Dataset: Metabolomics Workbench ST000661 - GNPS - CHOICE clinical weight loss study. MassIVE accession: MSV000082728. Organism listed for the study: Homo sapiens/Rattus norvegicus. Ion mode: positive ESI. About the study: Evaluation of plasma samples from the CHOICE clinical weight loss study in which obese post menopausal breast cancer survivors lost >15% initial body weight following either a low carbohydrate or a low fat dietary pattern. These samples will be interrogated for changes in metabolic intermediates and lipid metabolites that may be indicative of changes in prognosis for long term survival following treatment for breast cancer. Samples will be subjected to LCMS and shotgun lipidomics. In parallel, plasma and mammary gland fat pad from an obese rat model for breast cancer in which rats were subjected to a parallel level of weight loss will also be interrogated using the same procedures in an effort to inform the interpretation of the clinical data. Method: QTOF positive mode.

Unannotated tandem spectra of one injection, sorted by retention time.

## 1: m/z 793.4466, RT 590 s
491.4090,8.8
493.4255,27.5
494.4289,14.5
495.4414,100.0
496.4447,52.3
519.4409,93.8
520.4448,55.8
521.4547,7.6
547.4724,51.0
548.4755,33.4
575.5033,90.8
576.5073,65.5
603.5340,20.4
604.5382,15.4

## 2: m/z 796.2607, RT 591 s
495.4338,49.2
496.4437,75.8
497.4463,87.8
498.4500,63.6
520.4458,42.9
521.4471,85.8
522.4509,63.7
548.4708,22.8
549.4774,40.1
550.4814,37.4
576.5058,49.9
577.5107,79.8
578.5121,100.0
606.5411,24.8

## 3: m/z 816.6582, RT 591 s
495.4409,35.0
517.4251,12.1
519.4403,100.0
521.4540,15.8
543.4412,21.1
549.4830,13.4
571.4704,11.5
575.5029,17.8
577.5167,13.6
599.5018,60.9
601.5182,14.7
603.5354,8.0
627.5305,7.6
799.6776,33.6

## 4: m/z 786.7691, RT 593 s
184.0735,22.3
264.2686,28.9
264.2932,3.5
280.2581,1.7
467.4195,2.0
481.4292,1.8
481.4474,1.1
489.3946,3.0
495.4413,2.0
502.4948,13.9
530.5272,7.7
537.4834,1.3
601.5204,2.5
786.7682,100.0

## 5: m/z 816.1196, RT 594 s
184.0697,48.5
263.2395,13.7
263.2569,23.7
264.2675,100.0
265.2763,30.9
266.2754,29.3
517.4115,21.6
533.5355,14.6
559.5570,49.6
575.5109,20.3
575.5431,15.2
600.5071,10.3
601.5187,15.5
622.0422,10.5

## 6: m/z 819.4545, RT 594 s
519.4405,79.4
520.4428,36.1
521.4557,100.0
522.4592,46.8
545.4565,24.3
546.4589,11.8
547.4709,27.1
548.4744,13.1
573.4868,27.3
574.4890,14.7
575.5032,20.3
601.5182,84.2
602.5214,48.5
801.6960,11.5

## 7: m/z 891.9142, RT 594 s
279.2283,16.1
576.5060,37.2
577.5184,50.2
578.5209,84.0
579.5239,33.2
580.5306,27.0
591.4917,12.8
592.4972,40.5
604.5301,23.1
605.5413,14.1
611.3865,12.5
617.5153,51.5
618.5134,100.0
874.7558,67.5

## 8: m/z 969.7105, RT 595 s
195.0355,49.5
602.5199,23.8
603.5326,57.3
604.5400,85.0
619.5391,18.1
623.4843,20.4
648.5226,17.0
670.5393,20.4
881.7080,15.3
881.7338,22.2
899.7083,100.0
934.8126,26.0
952.8174,27.5
969.7175,83.3

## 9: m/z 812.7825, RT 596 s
262.2529,21.8
264.2693,7.7
507.4345,6.5
509.4560,13.1
530.5320,4.0
533.4507,3.8
547.4731,6.3
556.5466,5.5
561.4900,10.6
575.5031,4.1
584.5728,4.4
612.6025,9.6
627.5334,5.5
812.7859,100.0

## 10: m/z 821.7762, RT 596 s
520.4453,44.7
521.4500,70.7
522.4550,92.8
523.4631,100.0
524.4673,77.4
547.4637,44.5
548.4669,58.0
549.4756,29.4
575.4932,43.2
576.4993,56.0
577.5050,32.3
603.5246,58.4
604.5280,71.2
804.7010,30.8

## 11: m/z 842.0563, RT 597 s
262.2527,33.1
263.2592,22.6
264.2622,30.0
265.2726,23.2
525.4610,14.4
547.4736,32.4
571.4572,19.2
599.5010,61.3
601.5400,14.5
613.4752,16.6
613.6118,18.9
809.7045,14.7
823.6672,18.1
827.7189,100.0

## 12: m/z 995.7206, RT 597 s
195.0362,28.7
211.2055,14.5
263.2366,17.3
545.4557,30.8
547.4691,100.0
549.4854,29.7
571.4728,23.2
573.4875,33.8
575.4995,20.6
599.4998,95.9
601.5168,30.7
827.7062,13.9
907.7303,17.5
977.8140,14.4
